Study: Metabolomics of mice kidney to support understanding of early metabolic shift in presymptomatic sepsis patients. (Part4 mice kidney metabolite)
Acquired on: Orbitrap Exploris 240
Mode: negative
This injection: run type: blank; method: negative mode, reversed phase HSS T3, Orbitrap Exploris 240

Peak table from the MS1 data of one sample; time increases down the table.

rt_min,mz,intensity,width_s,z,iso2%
10.86,214.926,2.5e4,3,-,-
10.87,384.861,6.7e4,32,-,-
10.87,176.949,4.0e4,41,-,-
10.87,149.004,3.8e4,41,-,-
10.88,372.901,4.5e4,76,-,-
10.88,289.895,3.8e4,32,-,-
10.88,231.871,3.8e4,41,-,-
10.88,538.801,3.1e4,14,-,-
10.88,644.850,3.0e4,8,-,-
10.89,141.936,4.9e4,19,-,-
10.89,624.755,4.6e4,69,-,-
10.89,157.863,3.6e4,19,-,-
10.89,556.720,2.5e4,4,-,-
10.90,598.854,4.8e4,70,-,-
10.90,738.767,3.8e4,57,-,-
10.90,544.819,3.6e4,34,-,-
10.90,250.884,3.5e4,29,-,-
10.90,184.890,3.1e4,15,-,-
10.90,327.906,2.9e4,3,-,-
10.90,203.844,2.8e4,5,-,-
10.90,690.751,2.5e4,7,-,-
10.91,216.870,3.7e4,85,-,-
10.91,418.846,3.5e4,28,-,-
10.91,181.907,3.3e4,16,-,-
10.91,669.749,3.2e4,3,-,-
10.91,144.920,2.8e4,7,-,-
10.91,178.961,2.6e4,11,-,-
10.92,175.910,4.0e4,43,-,-
10.92,102.957,2.7e4,22,-,-
10.93,519.778,3.5e4,17,-,-
10.93,679.705,3.4e4,10,-,-
10.93,553.875,2.9e4,4,-,-
10.93,256.920,2.6e4,5,-,-
10.95,297.864,4.4e4,7,-,-
10.95,115.957,4.4e4,8,-,-
10.95,202.929,3.9e4,5,-,-
10.95,115.903,3.7e4,7,-,-
10.95,229.862,3.4e4,9,-,-
10.95,206.966,3.0e4,7,-,-
10.95,660.710,2.8e4,10,-,-
